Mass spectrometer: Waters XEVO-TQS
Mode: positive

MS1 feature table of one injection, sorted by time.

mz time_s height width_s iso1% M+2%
326.566 940 5.2e6 13 - -
363.945 940 4.6e6 20 - -
59.217 943 6.8e6 49 - -
58.833 943 6.6e6 49 - -
58.897 943 6.6e6 55 - -
268.001 943 6.2e6 33 - -
251.040 943 5.5e6 71 - -
250.976 943 5.2e6 109 - -
268.193 943 5.0e6 42 - -
241.119 943 3.4e6 13 - -
267.745 946 6.9e6 49 - -
161.945 946 6.6e6 102 - -
267.809 946 6.4e6 80 - -
58.705 946 5.6e6 61 - -
268.129 946 5.6e6 33 - -
267.937 946 5.5e6 61 - -
267.873 946 5.5e6 87 - -
268.257 946 4.6e6 14 - -
250.720 946 4.6e6 106 - -
252.896 946 4.3e6 90 - -
163.929 946 3.7e6 90 - -
267.681 946 3.7e6 80 - -
228.190 946 3.0e6 42 - -
59.089 951 7.9e6 52 - -
721.542 951 7.9e6 14 - -
721.606 951 7.8e6 14 - -
58.769 951 7.7e6 42 - -
118.357 951 7.0e6 77 - -
180.890 951 5.3e6 99 - -
250.528 951 3.7e6 71 - -
164.185 951 3.6e6 71 - -
161.753 954 6.5e6 93 - -
458.417 954 4.5e6 23 - -
267.617 954 3.8e6 74 - -
350.888 954 3.7e6 68 - -
162.137 957 4.7e6 93 - -
250.656 957 3.8e6 64 - -
350.952 957 3.2e6 60 - -
161.881 960 7.5e6 77 - -
162.009 960 7.0e6 90 - -
180.954 960 6.1e6 102 - -
180.762 960 5.6e6 99 - -
161.625 960 5.4e6 90 - -
486.259 960 5.0e6 16 - -
486.131 960 4.9e6 19 - -
225.822 960 4.7e6 19 - -
226.014 960 4.7e6 13 - -
252.832 960 4.7e6 87 - -
394.860 960 4.4e6 64 - -
486.195 960 4.3e6 16 - -
163.737 960 4.0e6 61 - -
394.604 960 3.9e6 36 - -
253.088 960 3.9e6 71 - -
368.362 960 3.7e6 35 - -
368.041 960 3.5e6 51 - -
226.078 960 3.3e6 22 - -
486.451 960 3.2e6 16 - -
234.015 960 3.0e6 38 - -
181.082 963 6.9e6 102 - -
514.229 963 6.3e6 22 - -
181.146 963 6.1e6 93 - -
130.198 963 5.6e6 13 - -
513.973 963 5.3e6 28 - -
514.549 963 5.0e6 28 - -
129.942 963 4.6e6 13 - -
163.993 963 4.3e6 68 - -
129.878 963 4.1e6 13 - -
225.950 963 4.1e6 16 - -
513.845 963 3.9e6 22 - -
119.702 963 3.7e6 47 - -
162.265 963 3.7e6 49 - -
250.464 963 3.7e6 51 - -
144.536 963 3.1e6 54 - -
422.254 966 7.5e6 121 - -
514.101 966 7.3e6 28 - -
514.357 966 6.7e6 22 - -
180.826 966 6.2e6 96 - -
130.134 966 6.1e6 19 - -
514.165 966 5.9e6 35 - -
161.817 966 5.9e6 93 - -
181.018 966 5.6e6 96 - -
514.037 966 5.6e6 28 - -
514.485 966 5.5e6 25 - -
164.121 966 5.4e6 44 - -
250.912 966 5.1e6 71 - -
119.766 966 5.1e6 32 - -
514.613 966 5.0e6 25 - -
145.176 966 4.9e6 35 - -
513.909 966 4.9e6 22 - -
130.006 966 4.7e6 13 - -
130.262 966 4.5e6 13 - -
251.104 966 4.2e6 74 - -
119.830 966 3.9e6 41 - -
163.865 966 3.9e6 80 - -
190.619 966 3.8e6 51 - -
164.057 966 3.7e6 77 - -
146.776 966 3.7e6 54 - -
367.849 966 3.5e6 32 - -
368.105 966 3.3e6 47 - -
252.448 966 2.9e6 32 - -
